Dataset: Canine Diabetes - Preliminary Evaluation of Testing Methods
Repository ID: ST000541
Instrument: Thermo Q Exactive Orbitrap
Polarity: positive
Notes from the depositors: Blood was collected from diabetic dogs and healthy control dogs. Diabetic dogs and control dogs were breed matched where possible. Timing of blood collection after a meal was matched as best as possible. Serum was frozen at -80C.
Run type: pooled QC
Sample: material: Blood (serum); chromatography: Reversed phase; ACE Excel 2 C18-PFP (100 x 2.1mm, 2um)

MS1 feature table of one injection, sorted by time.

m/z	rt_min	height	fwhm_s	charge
73.5316	9.22	1.2e5	2	-
171.1011	9.22	4.4e5	3	1
189.1117	9.22	2.9e5	2	1
268.0849	9.22	1.2e5	2	-
82.0220	9.23	5.7e5	1	-
125.0960	9.23	1.1e5	3	-
90.5498	9.23	9.1e4	6	-
83.5169	9.23	2.4e5	3	-
82.0221	9.24	6.1e5	3	-
105.0368	9.24	3.5e5	86	-
79.0178	9.24	2.8e5	1	-
77.9985	9.25	1.6e5	6	-
82.5371	9.25	4.5e5	8	-
95.0438	9.25	2.5e5	1	-
83.5169	9.26	2.2e5	2	-
91.5045	9.26	9.5e4	3	-
73.5316	9.27	1.5e5	2	-
90.5068	9.28	2.4e5	10	-
83.5168	9.28	2.2e5	1	-
73.5316	9.28	1.3e5	2	-
91.5045	9.28	9.5e4	2	-
101.9253	9.29	1.3e5	2	-
95.0438	9.29	2.6e5	2	-
102.1411	9.29	1.5e5	3	-
83.5168	9.30	2.2e5	1	-
171.1488	9.31	3.0e5	562	-
79.0178	9.31	2.5e5	2	-
73.5316	9.31	1.4e5	4	-
83.5169	9.32	2.2e5	2	-
79.0178	9.32	2.5e5	1	-
88.5090	9.32	9.6e4	4	-
91.5044	9.33	1.0e5	2	-
236.1849	9.34	2.2e5	3	1
222.1694	9.34	9.9e4	3	-
131.1065	9.35	5.2e5	7	1
73.0647	9.35	2.3e5	3	-
82.0192	9.35	1.2e5	4	-
170.0464	9.35	2.0e5	2	2
156.0672	9.35	2.4e5	3	2
90.5066	9.35	2.3e5	1	-
149.5333	9.35	1.8e5	2	-
77.9985	9.36	1.4e5	5	-
159.0649	9.36	1.3e5	2	-
241.0675	9.36	9.0e4	2	-
79.0178	9.36	2.8e5	5	-
102.0063	9.37	3.1e5	5	-
90.5067	9.37	2.2e5	1	-
245.1376	9.37	9.1e4	2	-
73.5316	9.37	1.4e5	2	-
102.1409	9.37	1.1e5	2	-
88.5090	9.37	1.0e5	5	-
91.5045	9.37	8.9e4	2	-
90.0086	9.38	1.1e5	21	-
89.0080	9.38	9.2e4	24	-
90.5066	9.38	2.2e5	1	-
251.1612	9.39	2.7e5	2	1
95.0438	9.39	2.6e5	6	-
90.5066	9.39	2.4e5	1	-
211.1688	9.39	1.3e5	2	-
82.0220	9.40	6.2e5	1	-
77.9985	9.40	1.7e5	2	-
82.0190	9.40	1.0e5	1	-
91.5045	9.40	9.8e4	2	-
82.0221	9.41	6.7e5	2	-
82.5371	9.41	4.0e5	4	-
79.0178	9.41	2.4e5	3	-
103.0365	9.42	2.4e5	175	-
83.5169	9.42	2.5e5	4	-
89.0081	9.42	9.9e4	5	-
73.5316	9.43	1.4e5	3	-
91.5044	9.43	1.0e5	1	-
82.5371	9.43	3.8e5	1	-
255.9433	9.43	1.2e5	88	-
185.0229	9.43	4.4e5	140	-
90.5067	9.44	2.7e5	3	-
77.9985	9.44	1.4e5	2	-
79.0178	9.44	2.7e5	2	-
384.2946	9.44	2.0e5	5	1
88.5090	9.45	1.0e5	2	-
345.2263	9.46	4.3e5	2	1
90.5067	9.46	2.3e5	1	-
212.6035	9.46	2.1e5	4	-
389.2500	9.46	1.4e5	5	-
367.2683	9.46	1.1e5	5	-
155.0594	9.46	9.9e4	6	-
239.1247	9.48	9.1e4	4	-
73.5316	9.48	1.4e5	3	-
88.5090	9.48	9.0e4	1	-
77.9985	9.48	1.4e5	3	-
367.2082	9.48	9.0e4	5	-
102.1409	9.49	1.1e5	2	-
101.9253	9.49	1.0e5	2	-
90.5067	9.49	2.6e5	1	-
79.0178	9.50	2.8e5	3	-
327.2157	9.50	2.6e5	3	1
82.5371	9.51	3.7e5	5	-
95.0438	9.51	2.7e5	5	-
88.0756	9.51	2.4e5	5	-
77.9985	9.51	1.6e5	1	-
291.1945	9.51	9.3e4	3	-
130.1587	9.52	9.3e4	2	-
82.0221	9.54	6.4e5	13	-
111.5367	9.54	4.8e5	222	-
82.5371	9.54	3.9e5	1	-
95.0438	9.54	2.7e5	2	-
98.9842	9.54	1.9e5	116	-
77.9985	9.54	1.2e5	2	-
103.0314	9.54	4.5e5	227	-
218.2110	9.54	3.4e5	2	1
109.0416	9.54	2.5e5	44	-
83.5168	9.54	2.2e5	2	-
82.0192	9.54	1.3e5	5	-
88.5089	9.54	1.0e5	4	-
91.5045	9.55	1.3e5	3	-
95.0438	9.55	2.7e5	2	-
82.5371	9.56	3.8e5	2	-
73.5316	9.56	1.2e5	1	-
79.0178	9.57	2.4e5	2	-
83.5168	9.57	2.4e5	2	-
77.9985	9.58	1.4e5	3	-
88.5090	9.58	1.0e5	4	-
91.5044	9.59	1.2e5	3	-
73.5316	9.59	1.5e5	5	-
95.0438	9.60	3.0e5	6	-
83.5168	9.60	2.3e5	3	-
155.1063	9.60	1.4e5	8	-
79.0178	9.60	2.5e5	2	-
77.9985	9.60	1.5e5	1	-
82.5371	9.62	4.0e5	5	-
176.1065	9.62	9.2e4	3	-
77.9985	9.63	1.3e5	1	-
79.0178	9.63	2.6e5	2	-
345.2264	9.63	2.3e5	2	1
102.0066	9.64	3.3e5	11	-
91.5045	9.64	1.3e5	7	-
214.1222	9.64	1.1e5	3	-
147.0619	9.64	2.4e5	17	-
77.9985	9.65	1.3e5	2	-
246.1695	9.65	9.6e4	2	-
134.0444	9.65	1.1e5	2	-
102.1412	9.65	1.1e5	1	-
88.5090	9.65	9.6e4	4	-
82.5371	9.66	4.2e5	2	-
79.0178	9.66	2.4e5	1	-
89.0080	9.68	9.6e4	5	-
82.0221	9.68	5.8e5	2	-
79.0178	9.68	2.5e5	2	-
82.0191	9.68	1.3e5	2	-
82.5371	9.69	3.7e5	3	-
83.5168	9.69	2.4e5	6	-
88.5090	9.69	1.0e5	8	-
255.1562	9.69	2.0e5	4	-
77.9985	9.69	1.2e5	2	-
233.1741	9.70	3.1e5	4	1
88.0756	9.70	2.5e5	6	-
82.0221	9.73	5.9e5	2	-
91.5237	9.73	1.5e5	8	-
90.0086	9.73	1.1e5	13	-
91.5044	9.74	1.2e5	2	-
82.0221	9.75	6.2e5	3	-
141.1271	9.75	1.5e5	11	-
149.0594	9.75	1.4e5	3	-
211.0959	9.76	1.2e5	2	-
83.5168	9.76	2.3e5	3	-
91.5044	9.76	1.3e5	2	-
82.5371	9.77	3.7e5	4	-
77.9985	9.78	1.5e5	7	-
82.5371	9.80	3.8e5	2	-
88.5089	9.82	9.1e4	1	-
82.5371	9.83	3.6e5	2	-
89.0080	9.83	1.2e5	13	-
82.0221	9.83	5.8e5	3	-
109.1013	9.83	9.4e4	5	-
173.1168	9.84	9.3e4	3	-
79.0178	9.84	2.2e5	5	-
73.5316	9.84	1.4e5	3	-
83.5168	9.84	2.2e5	2	-
77.9985	9.84	1.3e5	2	-
102.0064	9.85	3.3e5	15	-
82.0221	9.85	6.6e5	6	-
162.0672	9.85	2.1e5	2	2
203.1273	9.85	1.0e5	2	-
106.0287	9.85	1.9e5	216	1
88.5089	9.86	9.2e4	2	-
91.5045	9.86	1.5e5	6	-
73.5316	9.86	1.3e5	2	-
171.1375	9.87	1.4e5	2	-
79.0178	9.87	2.1e5	2	-
327.2155	9.88	2.7e5	2	1
83.5168	9.88	2.2e5	2	-
88.5089	9.88	9.9e4	7	-
79.0178	9.88	2.1e5	2	-
95.0438	9.89	2.5e5	2	-
82.0191	9.90	1.2e5	8	-
83.5168	9.90	2.3e5	1	-
442.3364	9.90	2.3e5	5	-
77.9985	9.90	1.4e5	6	-
79.0178	9.91	2.1e5	1	-
83.5168	9.92	2.0e5	3	-
102.1410	9.92	1.0e5	3	-
95.0438	9.93	2.6e5	2	-
101.9256	9.93	1.2e5	2	-
181.0932	9.93	9.9e4	2	-
223.1686	9.93	3.8e5	4	1
327.2155	9.93	2.6e5	2	1
263.1609	9.93	1.5e5	4	1
73.5316	9.94	1.4e5	2	-
205.1583	9.94	1.2e5	3	-
261.1589	9.94	1.8e5	2	1
283.1404	9.94	1.2e5	2	-
82.5371	9.95	3.6e5	3	-
205.0967	9.95	2.5e5	2	1
152.0161	9.96	8.9e4	6	-
102.1410	9.97	9.0e4	3	-
82.0221	9.97	6.0e5	2	-
79.0178	9.97	2.6e5	2	-
200.1640	9.98	2.4e5	13	1
191.1037	9.98	1.5e5	22	1
103.5316	9.98	1.2e5	91	-
222.1459	9.98	3.1e5	12	-
82.0221	9.99	6.0e5	2	-
92.5223	9.99	4.2e5	43	-
79.0178	9.99	1.9e5	1	-
83.5168	9.99	2.4e5	4	-
73.5316	9.99	1.4e5	3	-
101.9253	9.99	9.9e4	4	-
82.5371	10.00	3.4e5	2	-
91.5045	10.00	1.8e5	11	-
73.5316	10.01	1.2e5	1	-
84.0637	10.01	2.6e5	21	-
95.0438	10.01	2.6e5	2	-
230.1744	10.01	1.3e5	2	1
99.0138	10.02	2.5e5	30	-
377.1851	10.02	1.6e5	3	1
169.1219	10.03	1.6e5	25	-
77.9985	10.03	1.5e5	6	-
238.1771	10.03	1.1e5	2	-
221.0914	10.03	1.3e5	4	-
216.1954	10.03	1.3e5	2	1
265.0812	10.04	3.3e5	2	1
79.0178	10.04	2.2e5	2	-
82.0221	10.04	5.6e5	2	-
223.1687	10.04	2.6e5	3	1
157.1221	10.04	1.2e5	6	-
95.0438	10.04	2.5e5	3	-
97.0760	10.04	1.9e5	58	-
82.5371	10.05	3.4e5	2	-
82.0191	10.05	1.1e5	2	-
263.1611	10.05	3.0e5	3	1
162.0757	10.05	2.4e5	2	-
151.1114	10.05	1.3e5	26	-
349.2575	10.06	1.8e5	2	1
214.6190	10.06	1.2e5	2	-
88.5089	10.06	9.3e4	4	-
73.5316	10.06	1.5e5	3	-
79.0178	10.07	2.0e5	2	-
89.0081	10.07	1.3e5	10	-
82.5371	10.07	3.3e5	2	-
82.0221	10.08	6.0e5	2	-
73.5316	10.08	1.5e5	1	-
95.0438	10.08	2.7e5	1	-
82.5371	10.09	3.7e5	4	-
88.0756	10.09	2.6e5	24	-
83.5169	10.09	2.5e5	13	-
82.0221	10.10	5.8e5	2	-
79.0178	10.10	2.2e5	2	-
102.0065	10.11	3.6e5	16	-
95.0438	10.11	2.9e5	3	-
88.5089	10.11	9.4e4	1	-
225.1112	10.12	9.9e4	2	-
88.0756	10.13	2.5e5	2	-
82.0221	10.13	6.2e5	2	-
88.5089	10.14	1.0e5	2	-
162.0757	10.14	1.8e5	2	-
102.1412	10.14	9.0e4	2	-
77.9985	10.16	1.5e5	8	-
82.0220	10.16	6.4e5	1	-
213.1456	10.16	5.6e5	2	1
95.0438	10.16	2.7e5	1	-
88.5089	10.16	1.0e5	1	-
183.1375	10.16	9.8e4	8	-
191.1637	10.17	3.3e5	3	1
82.5371	10.17	3.2e5	3	-
79.0178	10.18	2.4e5	5	-
91.5044	10.18	1.9e5	5	-
143.1064	10.18	1.3e5	11	-
141.1272	10.19	9.7e4	5	-
82.0221	10.19	6.4e5	3	-
89.0081	10.19	1.5e5	7	-
88.5090	10.21	9.7e4	13	-
84.0637	10.21	2.6e5	23	-
88.0756	10.21	2.5e5	5	-
91.5237	10.21	1.4e5	66	-
95.0438	10.22	2.5e5	2	-
79.0178	10.22	2.1e5	4	-
82.0220	10.23	5.4e5	1	-
214.6190	10.23	1.0e5	2	2
91.5045	10.23	1.7e5	3	-
349.2574	10.23	1.7e5	2	1
77.9985	10.23	1.3e5	5	-
82.5371	10.24	3.3e5	2	-
89.0080	10.24	1.6e5	3	-
90.0086	10.24	1.0e5	26	-
129.0909	10.24	9.0e4	9	-
102.1414	10.24	1.0e5	1	-
102.0608	10.25	3.5e5	143	-
95.0438	10.25	2.7e5	3	-
79.0178	10.26	1.9e5	1	-
82.0220	10.26	5.4e5	1	-
102.0071	10.26	3.1e5	7	-
90.5068	10.27	4.4e5	43	-
82.5371	10.27	3.2e5	1	-
89.0080	10.28	1.4e5	1	-
351.2012	10.28	1.0e5	2	-
79.0178	10.28	2.0e5	2	-
82.5371	10.28	3.2e5	2	-
83.5168	10.28	2.1e5	2	-
90.5483	10.28	9.1e4	26	-
221.0914	10.29	1.0e5	2	-
82.0221	10.30	6.2e5	3	-
95.0438	10.30	2.7e5	2	-
89.0081	10.30	1.4e5	2	-
77.9985	10.30	1.1e5	3	-
79.0178	10.31	2.0e5	2	-
95.0438	10.32	2.5e5	2	-
82.5371	10.32	3.5e5	1	-
500.3784	10.32	2.3e5	5	-
83.5168	10.32	2.1e5	1	-
89.0081	10.33	1.3e5	1	-
73.5316	10.34	1.7e5	9	-
227.1272	10.34	1.2e5	2	-
82.0221	10.35	5.8e5	2	-
90.5068	10.35	4.7e5	5	-
82.5371	10.35	3.6e5	4	-
94.5456	10.35	2.4e5	175	-
99.0138	10.35	2.1e5	11	-
82.0191	10.35	1.1e5	2	-
171.1376	10.35	1.1e5	5	-
505.3341	10.35	9.0e4	5	-
109.0416	10.35	2.6e5	27	-
95.0438	10.35	2.5e5	2	-
83.5169	10.35	2.2e5	4	-
102.0065	10.35	3.1e5	5	-
79.0178	10.35	2.0e5	3	-
89.0081	10.36	1.3e5	1	-
82.0221	10.37	5.9e5	2	-
77.9985	10.37	1.2e5	3	-
90.5067	10.38	4.7e5	2	-
427.2657	10.38	1.4e5	2	1
291.2158	10.38	2.3e5	4	-
387.2731	10.38	1.7e5	2	1
88.0757	10.38	2.7e5	27	-
79.0178	10.38	1.9e5	2	-
118.0464	10.38	9.8e4	38	-
313.1976	10.39	1.8e5	5	-
308.2422	10.39	1.7e5	4	-
73.5316	10.40	1.4e5	2	-
82.0221	10.41	5.2e5	2	-
82.5371	10.42	3.2e5	1	-
89.0081	10.42	1.5e5	3	-
102.0069	10.42	3.3e5	18	-
82.0220	10.43	5.6e5	1	-
90.5067	10.43	4.8e5	3	-
82.5371	10.44	3.1e5	2	-
91.5045	10.44	2.0e5	12	-
89.0081	10.44	1.5e5	3	-
73.5316	10.44	1.5e5	3	-
217.1429	10.44	9.7e4	2	-
199.1323	10.44	9.1e4	2	-
169.0750	10.44	1.5e5	2	2
123.0801	10.45	1.0e5	4	-
88.5090	10.45	9.0e4	9	-
77.9985	10.46	1.1e5	2	-
242.6321	10.46	4.1e5	2	2
83.5168	10.46	2.4e5	4	-
422.3103	10.46	1.9e5	2	1
405.2836	10.47	6.5e5	2	1
387.2731	10.47	2.3e5	2	1
222.1188	10.47	1.6e5	2	2
124.5435	10.47	2.2e5	126	-
79.0178	10.47	2.0e5	4	-
77.9985	10.47	1.0e5	2	-
82.5371	10.49	3.0e5	2	-
155.1063	10.49	2.2e5	4	1
73.5316	10.49	1.4e5	3	-
147.0620	10.49	9.7e4	2	-
82.0221	10.52	5.9e5	2	-
95.0438	10.52	2.6e5	9	-
79.0178	10.52	1.9e5	3	-
99.0138	10.52	1.8e5	18	-
77.9985	10.52	1.1e5	5	-
82.5371	10.53	2.8e5	3	-
91.5045	10.53	2.3e5	7	-
226.1795	10.54	5.9e5	2	1
82.0220	10.54	5.0e5	1	-
266.1720	10.54	2.8e5	2	1
182.5986	10.55	1.2e5	2	2
101.9252	10.55	9.4e4	3	-
83.5168	10.55	2.0e5	3	-
92.5223	10.58	3.1e5	5	-
